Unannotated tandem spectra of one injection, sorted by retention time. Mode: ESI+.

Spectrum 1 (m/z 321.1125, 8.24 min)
{(103.0544, 15)  (103.0594, 11)  (115.0524, 19)  (116.0676, 11)  (119.0511, 12)  (131.0473, 48)  (131.0553, 39)  (132.0586, 18)  (135.0425, 100)  (135.0507, 39)  (143.0523, 10)  (149.0618, 97)  (161.0568, 46)  (161.0638, 58)  (162.0657, 19)  (173.0454, 23)  (173.0601, 79)  (185.0613, 22)  (189.0666, 27)  (190.0786, 31)  (191.0923, 12)  (202.0811, 11)  (204.0894, 12)  (205.0964, 36)  (216.0883, 10)  (217.0934, 15)  (217.1068, 11)  (218.0631, 17)  (218.0772, 26)  (222.0632, 18)  (231.0728, 10)  (233.0923, 47)  (233.1021, 65)  (263.1132, 29)  (264.1187, 12)  (291.1007, 26)}

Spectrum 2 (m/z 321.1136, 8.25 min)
{(103.0532, 64)  (115.0565, 12)  (131.0526, 100)  (135.0429, 36)  (135.0566, 8)  (137.0456, 11)  (149.0648, 75)  (150.0656, 16)  (160.0477, 8)  (161.0609, 54)  (162.0700, 12)  (173.0603, 22)  (180.0763, 9)  (185.0685, 8)  (205.1049, 55)  (216.0909, 7)  (218.0741, 13)  (219.0831, 12)  (220.0595, 7)  (222.0899, 9)  (233.0869, 11)  (233.0951, 24)  (233.1074, 17)  (235.0671, 10)  (250.0937, 9)  (251.0963, 9)  (259.0868, 10)  (261.0905, 8)  (274.0535, 8)  (278.0779, 21)  (279.0974, 8)  (290.0916, 12)  (291.1013, 13)  (291.1194, 7)  (306.0717, 17)  (306.0862, 19)}

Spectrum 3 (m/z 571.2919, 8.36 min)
{(112.0728, 3)  (115.0538, 3)  (135.0447, 15)  (143.0484, 6)  (151.0989, 2)  (171.0469, 9)  (172.0457, 1)  (173.0624, 3)  (201.0557, 100)  (202.0588, 11)  (203.0616, 2)  (286.1439, 54)  (287.1469, 12)  (288.1501, 3)  (571.2847, 1)}

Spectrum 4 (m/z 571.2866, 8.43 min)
{(113.0813, 1)  (135.0439, 5)  (135.0497, 10)  (143.0501, 11)  (151.0991, 1)  (151.8912, 1)  (156.0857, 4)  (170.0736, 2)  (171.0433, 8)  (171.0545, 2)  (173.0636, 3)  (174.0655, 2)  (175.0791, 1)  (182.7829, 2)  (191.9340, 4)  (195.0412, 2)  (201.0548, 100)  (202.0491, 3)  (202.0578, 6)  (202.0679, 6)  (211.0779, 4)  (222.9960, 2)  (224.1083, 1)  (248.0880, 1)  (249.0576, 2)  (271.0732, 3)  (271.1288, 1)  (275.0604, 3)  (286.1446, 51)  (287.1413, 15)  (304.1497, 3)  (308.1249, 2)  (339.0648, 1)  (483.2295, 5)  (513.9529, 2)  (571.2906, 2)}

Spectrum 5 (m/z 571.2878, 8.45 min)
{(115.0572, 18)  (135.0355, 11)  (135.0467, 12)  (139.0206, 7)  (140.1172, 10)  (143.0515, 12)  (149.0191, 8)  (171.0448, 18)  (171.0503, 8)  (201.0540, 100)  (202.0583, 15)  (203.0641, 4)  (204.0546, 7)  (221.0658, 13)  (226.0832, 7)  (270.1263, 12)  (286.1443, 77)  (292.1017, 10)  (297.1788, 5)  (385.6842, 10)  (528.2455, 8)  (569.3099, 9)}

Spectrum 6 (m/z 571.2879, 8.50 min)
{(112.0743, 4)  (135.0435, 10)  (144.0530, 3)  (159.0479, 7)  (171.0457, 7)  (173.0637, 3)  (199.0676, 2)  (200.0831, 3)  (201.0554, 100)  (202.0518, 16)  (220.8696, 3)  (222.9903, 3)  (275.1044, 3)  (282.0769, 2)  (286.1409, 28)  (286.1536, 32)  (286.1884, 4)  (287.1354, 6)  (322.0391, 3)  (326.1720, 8)  (370.0970, 6)  (394.8491, 3)  (435.2010, 3)}

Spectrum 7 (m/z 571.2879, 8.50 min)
{(100.0676, 4)  (112.0762, 29)  (115.0580, 14)  (126.0922, 8)  (135.0449, 23)  (135.0565, 6)  (136.0428, 4)  (171.0419, 3)  (171.0488, 4)  (171.1210, 4)  (174.0703, 6)  (185.0564, 8)  (193.1834, 5)  (199.0144, 3)  (201.0548, 100)  (202.0624, 4)  (210.9849, 4)  (233.0864, 6)  (264.9651, 6)  (286.1365, 32)  (286.1441, 15)  (286.1620, 5)  (290.8760, 8)  (298.1053, 8)  (327.0515, 6)  (332.1178, 5)  (341.0719, 5)  (365.1089, 3)  (383.2035, 4)  (393.1156, 6)  (446.1293, 3)  (458.2166, 6)  (473.0338, 3)  (495.1213, 3)}

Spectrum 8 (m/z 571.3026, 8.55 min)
{(111.0436, 7)  (112.0745, 9)  (113.0831, 7)  (115.0582, 7)  (123.9950, 5)  (135.0427, 18)  (143.0500, 9)  (145.0681, 12)  (145.0999, 9)  (157.1071, 9)  (171.0436, 8)  (187.0814, 6)  (201.0562, 100)  (202.0542, 5)  (202.0621, 6)  (203.0632, 7)  (203.0964, 9)  (208.0462, 4)  (216.1041, 5)  (251.0665, 10)  (275.0385, 10)  (281.1364, 8)  (286.1402, 33)  (287.1726, 11)  (292.0524, 11)  (293.2383, 6)  (362.0748, 6)  (375.9976, 6)  (417.0941, 8)  (459.1476, 9)  (470.7240, 5)  (537.2733, 5)}

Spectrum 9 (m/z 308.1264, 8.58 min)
{(119.0845, 3)  (128.0611, 5)  (138.0934, 2)  (139.0546, 55)  (140.0563, 3)  (140.0684, 7)  (152.0423, 4)  (167.0489, 35)  (167.0595, 10)  (168.0516, 8)  (169.0424, 7)  (169.0702, 7)  (170.9370, 3)  (178.0798, 4)  (183.9593, 4)  (184.0150, 6)  (185.0326, 10)  (190.0860, 5)  (195.0158, 5)  (195.0440, 100)  (196.0518, 23)  (197.0573, 6)  (201.0568, 10)  (202.0573, 6)  (209.8674, 6)  (224.0622, 4)  (235.1098, 3)  (250.1259, 9)}

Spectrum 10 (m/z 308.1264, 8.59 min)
{(104.9467, 4)  (112.0745, 4)  (112.0819, 3)  (115.0573, 5)  (116.0611, 5)  (125.0336, 5)  (129.0752, 4)  (138.0913, 3)  (139.0505, 17)  (139.0584, 21)  (140.0466, 3)  (140.0575, 11)  (147.0205, 3)  (154.9080, 3)  (159.0144, 7)  (161.0648, 4)  (166.9766, 5)  (167.0477, 85)  (167.0870, 3)  (168.0515, 17)  (168.0602, 13)  (168.0656, 5)  (169.0710, 9)  (184.9938, 5)  (185.0281, 4)  (188.9895, 2)  (195.0450, 100)  (196.0486, 4)  (202.0600, 6)  (209.0276, 2)  (209.8734, 5)  (219.0777, 3)  (225.0629, 3)  (230.0465, 4)  (236.0794, 3)  (297.8442, 4)}

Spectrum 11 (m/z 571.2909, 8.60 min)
{(112.0741, 4)  (115.0500, 8)  (135.0295, 5)  (135.0401, 5)  (136.0428, 8)  (142.0737, 7)  (143.0499, 3)  (171.0213, 4)  (171.0423, 3)  (177.0587, 3)  (179.0376, 5)  (183.0528, 3)  (185.0941, 4)  (187.0433, 6)  (191.9176, 6)  (201.0530, 100)  (201.1073, 3)  (203.0788, 5)  (246.0453, 6)  (250.1001, 3)  (256.0013, 5)  (261.0127, 7)  (273.0299, 6)  (284.1279, 4)  (286.1328, 14)  (286.1426, 49)  (287.1493, 6)  (295.1456, 3)  (360.0777, 4)  (387.0404, 4)  (391.2091, 4)  (401.9043, 5)  (451.1668, 5)  (458.2282, 5)  (491.1997, 5)  (516.1591, 6)}

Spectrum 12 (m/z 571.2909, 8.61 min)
{(112.0780, 3)  (115.0503, 1)  (131.0720, 3)  (135.0423, 21)  (135.0518, 14)  (136.0452, 3)  (143.0524, 6)  (144.9968, 2)  (149.0913, 3)  (150.0984, 2)  (151.0966, 1)  (159.0431, 2)  (165.0627, 2)  (171.0421, 9)  (173.0509, 4)  (173.0573, 7)  (174.0664, 2)  (181.0582, 1)  (188.0391, 2)  (189.0624, 1)  (201.0567, 100)  (202.0570, 14)  (203.9915, 2)  (226.0463, 3)  (259.0212, 2)  (286.1035, 2)  (286.1473, 38)  (287.1331, 1)  (287.1628, 6)  (301.0326, 3)  (394.8943, 3)  (415.0984, 2)  (488.2413, 2)  (499.2634, 2)}

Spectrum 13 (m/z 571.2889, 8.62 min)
{(112.0742, 5)  (112.0848, 4)  (115.0504, 1)  (115.0575, 3)  (116.0591, 2)  (117.0706, 2)  (135.0478, 23)  (136.0459, 4)  (143.0470, 6)  (143.0621, 1)  (144.0527, 1)  (144.0643, 3)  (151.0961, 1)  (154.0759, 1)  (159.0420, 2)  (171.0409, 4)  (171.0485, 9)  (172.0510, 2)  (172.9961, 2)  (173.0600, 2)  (174.0610, 1)  (183.0475, 1)  (190.1268, 2)  (201.0565, 100)  (202.0442, 2)  (202.0585, 2)  (209.9762, 3)  (225.0663, 1)  (286.1446, 56)  (287.1416, 9)  (287.1545, 7)  (305.0426, 1)  (318.0763, 1)  (342.0637, 1)  (471.1370, 4)  (527.1554, 1)}

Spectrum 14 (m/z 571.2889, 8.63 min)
{(112.0712, 2)  (112.0775, 3)  (113.0753, 1)  (115.0587, 1)  (135.0480, 18)  (136.0508, 1)  (143.0479, 1)  (150.0893, 1)  (159.0462, 3)  (171.0502, 7)  (173.0504, 2)  (173.0665, 1)  (201.0574, 100)  (201.0950, 1)  (202.0592, 15)  (212.0422, 2)  (220.0010, 1)  (258.3009, 2)  (285.0148, 1)  (286.1465, 79)  (287.1444, 15)  (288.1519, 3)  (382.0818, 2)  (387.8271, 2)  (394.1139, 1)  (509.3743, 1)}

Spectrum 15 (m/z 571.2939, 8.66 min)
{(109.1022, 4)  (111.0804, 3)  (112.0740, 6)  (112.0805, 13)  (115.0532, 12)  (115.0588, 13)  (121.0635, 6)  (135.0471, 5)  (136.1137, 3)  (139.9860, 4)  (149.0318, 5)  (161.0597, 4)  (171.0490, 5)  (173.0586, 17)  (173.0747, 5)  (194.0373, 5)  (199.0125, 5)  (201.0544, 100)  (201.1252, 7)  (202.1319, 4)  (228.0111, 5)  (232.0496, 4)  (258.0305, 12)  (281.0951, 4)  (286.1484, 47)  (287.1411, 7)  (302.1307, 6)  (312.0889, 3)  (320.0945, 9)  (335.0937, 3)  (335.6996, 7)  (349.1758, 4)  (363.0838, 3)  (411.9312, 4)  (485.3125, 4)  (536.2226, 5)}

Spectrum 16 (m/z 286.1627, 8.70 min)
{(103.0546, 2)  (105.0352, 1)  (112.0771, 4)  (115.0551, 100)  (116.0581, 11)  (117.0701, 4)  (127.0559, 2)  (131.0499, 1)  (135.0452, 57)  (136.0493, 6)  (143.0502, 58)  (144.0527, 6)  (145.0673, 3)  (150.0942, 1)  (151.0995, 5)  (159.0455, 12)  (160.0484, 2)  (171.0454, 34)  (172.0487, 6)  (173.0569, 6)  (173.0646, 6)  (174.0651, 2)  (201.0565, 89)  (202.0593, 11)}

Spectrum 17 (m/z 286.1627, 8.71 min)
{(103.0551, 3)  (105.0351, 1)  (112.0761, 6)  (115.0550, 100)  (116.0593, 10)  (117.0704, 3)  (135.0453, 57)  (136.0482, 4)  (143.0499, 58)  (144.0542, 5)  (145.0666, 3)  (151.1003, 5)  (159.0450, 9)  (171.0451, 32)  (172.0483, 5)  (173.0507, 2)  (173.0621, 10)  (174.0667, 1)  (201.0557, 81)  (202.0594, 11)  (203.0655, 1)}

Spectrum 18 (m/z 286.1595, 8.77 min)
{(103.0537, 3)  (105.0327, 2)  (112.0724, 1)  (115.0551, 100)  (116.0564, 11)  (116.0619, 12)  (117.0682, 5)  (117.0745, 1)  (127.0531, 1)  (135.0452, 59)  (136.0480, 4)  (136.0782, 1)  (138.0927, 1)  (143.0507, 57)  (144.0524, 9)  (145.0645, 2)  (150.0902, 3)  (151.0979, 4)  (152.1043, 2)  (159.0457, 13)  (160.0439, 2)  (171.0455, 32)  (172.0509, 5)  (173.0610, 10)  (174.0664, 2)  (185.1023, 1)  (201.0554, 83)  (202.0590, 10)}

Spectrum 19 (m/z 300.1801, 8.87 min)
{(103.0546, 34)  (112.0756, 6)  (115.0516, 38)  (126.0907, 6)  (128.0592, 20)  (129.0692, 7)  (131.0531, 20)  (132.0534, 7)  (133.0748, 6)  (135.0449, 85)  (136.0496, 13)  (141.0386, 7)  (141.0698, 100)  (142.0766, 19)  (147.1039, 6)  (149.0206, 10)  (159.0439, 18)  (161.0656, 15)  (168.9372, 7)  (169.0661, 64)  (170.0678, 16)  (173.0367, 6)  (180.9718, 9)  (187.0768, 7)  (197.0549, 10)  (197.0645, 16)  (198.0670, 12)  (198.0787, 6)  (199.0832, 15)  (201.0959, 8)  (202.0976, 6)  (214.1064, 10)  (224.0842, 6)  (227.0728, 6)  (258.0643, 6)  (259.1639, 7)}

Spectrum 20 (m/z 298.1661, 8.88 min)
{(102.0435, 3)  (103.0529, 23)  (103.0582, 15)  (106.0602, 3)  (115.0470, 4)  (115.0536, 13)  (115.9657, 6)  (127.0513, 4)  (128.0627, 3)  (131.0508, 16)  (132.0539, 3)  (135.0447, 4)  (141.0710, 100)  (142.0703, 8)  (142.0793, 4)  (143.0823, 4)  (149.0582, 4)  (159.0488, 8)  (161.0597, 4)  (167.0560, 3)  (169.0608, 27)  (169.0690, 63)  (170.0669, 8)  (170.0823, 6)  (173.0665, 3)  (185.0640, 5)  (189.0577, 4)  (197.0493, 7)  (197.0669, 14)  (198.0643, 6)  (199.0764, 10)  (200.0795, 3)  (216.0358, 4)  (216.8355, 3)  (227.0683, 7)  (228.0734, 3)}

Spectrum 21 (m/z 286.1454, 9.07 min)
{(110.1039, 2)  (112.0712, 2)  (112.0769, 2)  (115.0554, 100)  (116.0589, 16)  (116.0655, 4)  (117.0667, 5)  (117.0722, 2)  (121.0617, 2)  (127.0522, 2)  (127.0579, 2)  (135.0212, 2)  (135.0389, 13)  (135.0474, 37)  (136.0828, 2)  (143.0476, 18)  (143.0530, 38)  (144.0487, 2)  (144.0543, 2)  (145.0607, 2)  (145.0681, 2)  (150.0913, 2)  (150.0987, 1)  (151.1053, 3)  (152.0991, 1)  (159.0456, 12)  (171.0415, 22)  (171.0509, 16)  (172.0492, 3)  (173.0619, 9)  (174.0637, 2)  (178.0274, 2)  (201.0556, 58)  (202.0584, 8)  (218.1943, 1)  (245.2039, 2)}

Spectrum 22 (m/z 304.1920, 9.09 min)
{(105.0360, 10)  (119.0618, 5)  (125.9904, 10)  (126.9913, 7)  (129.0726, 21)  (135.0417, 77)  (135.0483, 100)  (135.0762, 9)  (136.0526, 7)  (137.0970, 8)  (141.0721, 13)  (145.0559, 14)  (150.9911, 11)  (154.0784, 11)  (155.0860, 13)  (156.8919, 9)  (156.9761, 12)  (157.0713, 8)  (159.0826, 20)  (165.0774, 10)  (175.0706, 6)  (182.1577, 15)  (184.0872, 19)  (185.0673, 24)  (187.0594, 10)  (187.0774, 41)  (199.1279, 6)  (206.0228, 7)  (206.0480, 7)  (212.1256, 8)  (216.0473, 9)  (218.1512, 18)  (219.1221, 11)  (232.1133, 11)  (243.0069, 7)  (263.0616, 6)}

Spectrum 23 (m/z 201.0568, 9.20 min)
{(103.0520, 7)  (107.0869, 4)  (113.9667, 2)  (115.0527, 100)  (115.0582, 53)  (116.0580, 32)  (117.9685, 2)  (117.9773, 3)  (121.9554, 3)  (127.0486, 2)  (128.0614, 2)  (131.0432, 4)  (132.0565, 3)  (135.0485, 5)  (135.9707, 2)  (143.0475, 23)  (144.0424, 4)  (152.0660, 5)  (154.9940, 2)  (171.0442, 2)  (171.0513, 2)  (171.0864, 3)  (173.0589, 4)  (176.9359, 2)  (201.0584, 2)}

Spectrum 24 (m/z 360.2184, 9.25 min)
{(110.0606, 9)  (117.0729, 13)  (130.0721, 7)  (131.0534, 5)  (133.0388, 10)  (135.0431, 100)  (136.0493, 9)  (137.0237, 4)  (149.0224, 7)  (154.0471, 6)  (162.0294, 8)  (163.0710, 5)  (166.1226, 12)  (166.8910, 5)  (176.0857, 12)  (187.0450, 10)  (194.0684, 7)  (196.1256, 7)  (216.0952, 5)  (272.0587, 12)}

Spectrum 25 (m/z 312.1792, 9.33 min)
{(103.0545, 51)  (104.0579, 4)  (112.0766, 12)  (115.0545, 8)  (128.0630, 2)  (129.0704, 1)  (131.0498, 100)  (132.0528, 9)  (135.0449, 9)  (138.0923, 20)  (139.0956, 2)  (141.0710, 61)  (142.0744, 8)  (143.0857, 1)  (152.1093, 1)  (153.1169, 1)  (157.0632, 1)  (159.0450, 2)  (161.0608, 14)  (162.0645, 2)  (164.1072, 1)  (169.0658, 46)  (170.0694, 7)  (171.0819, 2)  (187.0773, 1)  (197.0609, 11)  (198.0673, 1)  (199.0761, 7)  (200.0792, 1)  (201.0925, 3)  (227.0718, 8)  (228.0759, 1)}

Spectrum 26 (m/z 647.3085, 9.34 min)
{(124.0487, 1)  (131.0616, 1)  (133.0505, 4)  (138.0891, 2)  (173.0663, 2)  (175.1069, 2)  (187.0764, 2)  (201.0556, 2)  (215.0394, 1)  (237.0927, 1)  (247.0532, 1)  (280.1320, 1)  (334.1429, 30)  (335.1233, 1)  (335.1462, 15)  (335.1664, 1)  (336.1244, 1)  (336.1576, 100)  (337.1609, 23)  (338.1453, 2)  (352.1171, 1)  (369.0935, 1)  (494.1383, 1)  (543.1718, 1)}

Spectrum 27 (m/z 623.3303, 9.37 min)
{(112.0786, 15)  (113.0813, 6)  (135.0446, 6)  (141.0706, 9)  (149.0243, 5)  (161.0614, 4)  (164.1108, 6)  (169.0666, 56)  (170.0694, 11)  (171.0514, 9)  (171.0767, 5)  (179.9927, 4)  (197.0552, 4)  (199.0727, 13)  (199.0809, 17)  (220.0912, 8)  (223.0693, 8)  (227.0632, 16)  (227.0747, 100)  (228.0218, 12)  (228.0726, 26)  (243.0885, 4)  (250.1496, 5)  (258.0800, 6)  (291.0725, 6)  (297.1309, 10)  (312.1662, 14)  (324.0928, 7)  (357.1243, 6)  (371.0898, 4)  (395.1173, 4)  (429.0696, 4)  (431.1563, 7)  (437.1089, 7)  (470.3358, 13)  (585.1503, 10)}

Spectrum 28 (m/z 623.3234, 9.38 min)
{(112.0790, 26)  (113.0834, 6)  (131.0392, 7)  (131.0568, 9)  (139.0942, 6)  (141.0579, 10)  (141.0694, 18)  (141.0773, 15)  (161.0627, 28)  (164.1117, 11)  (165.1165, 7)  (169.0651, 31)  (180.1137, 8)  (181.0632, 6)  (197.0432, 11)  (197.0553, 21)  (198.0659, 9)  (201.0505, 12)  (225.0506, 12)  (227.0643, 55)  (227.0773, 100)  (228.0694, 12)  (229.0809, 7)  (241.1231, 6)  (272.0872, 6)  (280.1045, 12)  (289.1633, 6)  (312.1418, 7)  (312.1636, 28)  (314.0972, 8)  (348.0821, 6)  (433.2031, 9)  (467.2194, 7)  (520.2665, 6)  (607.3719, 8)  (608.2604, 8)}

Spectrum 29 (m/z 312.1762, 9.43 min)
{(103.0539, 10)  (112.0775, 12)  (115.0545, 11)  (131.0490, 18)  (132.0549, 2)  (135.0458, 4)  (138.0913, 5)  (141.0706, 100)  (142.0742, 14)  (159.0464, 1)  (161.0601, 3)  (164.1069, 2)  (168.0575, 3)  (169.0663, 72)  (170.0683, 9)  (171.0758, 1)  (187.0835, 1)  (197.0610, 16)  (198.0665, 3)  (199.0760, 9)  (200.0802, 2)  (227.0715, 12)  (228.0744, 2)}

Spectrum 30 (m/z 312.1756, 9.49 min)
{(103.0539, 9)  (112.0760, 11)  (115.0544, 12)  (131.0495, 18)  (132.0512, 2)  (135.0464, 2)  (138.0924, 5)  (141.0711, 100)  (142.0742, 16)  (143.0749, 1)  (151.1007, 1)  (152.0593, 1)  (159.0457, 2)  (161.0612, 3)  (164.1095, 2)  (169.0658, 76)  (170.0709, 7)  (197.0604, 14)  (198.0654, 2)  (199.0778, 10)  (200.0816, 1)  (209.0586, 1)  (227.0725, 9)  (227.0843, 2)  (228.0721, 1)}

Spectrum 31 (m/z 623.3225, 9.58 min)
{(112.0771, 59)  (113.0771, 2)  (113.0879, 2)  (131.0471, 4)  (131.0542, 6)  (138.0871, 3)  (141.0610, 2)  (141.0706, 14)  (141.0804, 3)  (142.0744, 2)  (153.1150, 2)  (154.1495, 2)  (161.0597, 1)  (164.1090, 6)  (165.1106, 4)  (169.0604, 18)  (169.0677, 22)  (170.0276, 2)  (170.0631, 2)  (197.0534, 5)  (197.0640, 14)  (199.0780, 30)  (200.0759, 3)  (201.0607, 2)  (210.0739, 2)  (227.0701, 100)  (228.0714, 11)  (234.1856, 2)  (237.0929, 2)  (286.1399, 2)  (294.0884, 3)  (312.1607, 19)  (313.1582, 2)  (360.2397, 2)  (400.2029, 2)  (413.1037, 4)}

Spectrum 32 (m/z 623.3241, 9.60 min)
{(112.0772, 100)  (113.0780, 5)  (114.0907, 5)  (131.0502, 9)  (131.0566, 9)  (140.1119, 4)  (141.0649, 26)  (141.0710, 16)  (141.0780, 10)  (142.0785, 4)  (157.0681, 5)  (160.0511, 5)  (161.0696, 4)  (164.1010, 4)  (164.1124, 10)  (169.0628, 58)  (169.0697, 76)  (170.0709, 4)  (171.0508, 4)  (188.0683, 4)  (197.0634, 30)  (198.0676, 7)  (199.0746, 40)  (199.0819, 15)  (201.0536, 7)  (227.0636, 48)  (227.0740, 96)  (228.0818, 10)  (229.0672, 9)  (229.0814, 6)  (312.1703, 5)  (314.1624, 4)  (315.0868, 6)  (315.0981, 4)  (332.6529, 6)  (431.2069, 5)}

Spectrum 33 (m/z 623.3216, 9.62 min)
{(107.0457, 14)  (112.0768, 87)  (113.0773, 9)  (131.0474, 10)  (135.0471, 10)  (138.0883, 10)  (155.0014, 8)  (164.1089, 10)  (165.1155, 7)  (169.0633, 76)  (173.0682, 10)  (180.1001, 19)  (187.0825, 14)  (195.0181, 15)  (197.0432, 20)  (197.0650, 27)  (199.0769, 30)  (199.0934, 14)  (200.0700, 17)  (202.0240, 8)  (212.0563, 16)  (225.0509, 13)  (227.0688, 73)  (227.0765, 100)  (229.0674, 7)  (239.0339, 9)  (243.1712, 10)  (294.1482, 8)  (298.0660, 20)  (308.1222, 12)  (312.1585, 13)  (313.1612, 9)  (315.0940, 19)  (342.1400, 9)  (354.1070, 7)  (581.2510, 7)}

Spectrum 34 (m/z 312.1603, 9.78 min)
{(103.0551, 3)  (105.0323, 2)  (109.0680, 2)  (112.0743, 9)  (112.0813, 3)  (115.0513, 1)  (115.0623, 1)  (126.0889, 2)  (128.0668, 4)  (129.0740, 2)  (131.0444, 2)  (131.0518, 3)  (135.0226, 1)  (135.0439, 100)  (138.0984, 1)  (140.1093, 1)  (141.0693, 32)  (142.0748, 4)  (145.0917, 2)  (149.0649, 2)  (151.1054, 2)  (155.0881, 2)  (157.0620, 3)  (159.0416, 1)  (168.0507, 1)  (169.0676, 19)  (171.0811, 3)  (187.0679, 2)  (197.0398, 1)  (197.0526, 2)  (197.0675, 2)  (198.0583, 1)  (199.0770, 1)  (213.0948, 2)  (227.0751, 3)  (229.0892, 2)}

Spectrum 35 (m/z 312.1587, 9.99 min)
{(103.0543, 2)  (103.0626, 2)  (104.0607, 3)  (108.0853, 3)  (112.0739, 5)  (112.9878, 3)  (116.0656, 3)  (117.0328, 3)  (129.0717, 5)  (131.0480, 10)  (131.0549, 8)  (135.0444, 7)  (135.0499, 5)  (138.0934, 3)  (141.0697, 100)  (142.0686, 3)  (142.0788, 10)  (143.0393, 3)  (143.0841, 4)  (149.0692, 5)  (157.0645, 8)  (159.0486, 2)  (161.0589, 2)  (169.0643, 53)  (170.0710, 16)  (171.0649, 5)  (172.0616, 2)  (173.0587, 3)  (174.0606, 4)  (177.0538, 2)  (186.0905, 3)  (197.0598, 9)  (199.0757, 2)  (205.1127, 4)  (226.0820, 3)  (249.2282, 3)}

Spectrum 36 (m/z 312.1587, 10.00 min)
{(102.0443, 6)  (103.0525, 9)  (109.0643, 4)  (115.0531, 19)  (115.0599, 4)  (115.9643, 4)  (117.0285, 4)  (131.0491, 15)  (131.0565, 8)  (132.0454, 6)  (132.0526, 12)  (135.0483, 21)  (138.0876, 6)  (141.0648, 29)  (141.0707, 100)  (153.1091, 4)  (156.8615, 4)  (159.0419, 7)  (159.0509, 4)  (164.1080, 4)  (165.1083, 4)  (168.0928, 5)  (169.0515, 10)  (169.0684, 67)  (170.0759, 16)  (173.0657, 4)  (173.9132, 4)  (187.9593, 5)  (189.1088, 5)  (197.0557, 17)  (197.0633, 10)  (198.0697, 4)  (199.0813, 3)  (211.1266, 5)  (216.0332, 4)  (227.0761, 8)}

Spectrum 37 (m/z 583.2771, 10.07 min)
{(112.0756, 39)  (131.0508, 12)  (135.0444, 55)  (141.0712, 41)  (150.0923, 18)  (159.0452, 22)  (160.0537, 7)  (161.0591, 13)  (164.1073, 20)  (167.0866, 11)  (169.0657, 100)  (170.0692, 8)  (175.0398, 14)  (178.0872, 20)  (181.0672, 9)  (192.0975, 7)  (197.0539, 18)  (197.0639, 17)  (199.0780, 37)  (201.0557, 71)  (201.0655, 16)  (202.0557, 12)  (219.0742, 9)  (223.0719, 8)  (227.0718, 60)  (228.0737, 11)  (246.1104, 8)  (250.0702, 7)  (251.0747, 9)  (272.1335, 8)  (279.0648, 7)  (279.0975, 10)  (284.1275, 10)  (286.1469, 16)  (312.1510, 9)  (371.1326, 8)}

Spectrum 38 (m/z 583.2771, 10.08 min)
{(103.0505, 14)  (112.0770, 90)  (131.0520, 26)  (135.0384, 12)  (135.0470, 51)  (138.0930, 9)  (141.0700, 29)  (143.0494, 11)  (145.0299, 10)  (150.0899, 17)  (159.0440, 20)  (159.0503, 15)  (161.0642, 11)  (164.1067, 7)  (164.1160, 8)  (169.0685, 64)  (170.0698, 14)  (171.0450, 7)  (175.0371, 16)  (178.0895, 17)  (197.0619, 21)  (199.0746, 26)  (199.0852, 9)  (201.0547, 100)  (202.0781, 7)  (211.0860, 11)  (227.0673, 47)  (227.0791, 37)  (228.0708, 13)  (235.0738, 8)  (246.1063, 12)  (251.0676, 11)  (272.1299, 21)  (273.1373, 7)  (286.1454, 15)  (323.1063, 8)}

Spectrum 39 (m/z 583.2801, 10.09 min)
{(112.0756, 71)  (131.0508, 29)  (135.0459, 59)  (137.0828, 11)  (141.0707, 56)  (142.0751, 29)  (143.0495, 13)  (150.0954, 31)  (151.0940, 15)  (159.0428, 51)  (161.0589, 37)  (164.1036, 24)  (169.0651, 100)  (170.0667, 19)  (175.0325, 31)  (178.0900, 37)  (187.0734, 12)  (192.0979, 26)  (197.0602, 44)  (199.0764, 38)  (199.0862, 12)  (201.0559, 87)  (211.0800, 19)  (227.0675, 83)  (227.0768, 60)  (228.0740, 36)  (235.0738, 12)  (251.0720, 12)  (253.0877, 12)  (260.1307, 12)  (272.1200, 15)  (272.1316, 22)  (286.1435, 33)  (298.1403, 25)  (312.1503, 16)  (399.1169, 13)}

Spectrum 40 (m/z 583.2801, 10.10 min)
{(112.0735, 17)  (112.0807, 25)  (131.0481, 19)  (131.0592, 13)  (135.0445, 100)  (141.0684, 16)  (150.0925, 50)  (157.0247, 8)  (159.0412, 11)  (159.0482, 18)  (164.1083, 22)  (169.0650, 35)  (169.0753, 9)  (175.0297, 11)  (175.0399, 16)  (175.0480, 11)  (178.0899, 23)  (185.0598, 14)  (192.1032, 36)  (197.0612, 30)  (198.0692, 10)  (199.0740, 25)  (201.0501, 15)  (201.0610, 99)  (202.0595, 14)  (225.0475, 8)  (227.0734, 55)  (228.0781, 27)  (259.0599, 10)  (277.0867, 16)  (279.0766, 13)  (286.1454, 54)  (298.1308, 12)  (298.1399, 9)  (312.1592, 13)  (369.1104, 9)}

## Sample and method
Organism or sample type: Piper nigrum
Instrument: Xevo G2 Q-Tof
Extract: methanol
Material: plant fruit
Method: positive ion mode, C18, Xevo G2 Q-TOF
Dataset: LC-MS/MS data from 337 Medicinal Plants listed in Korean Pharmacopeia
Repository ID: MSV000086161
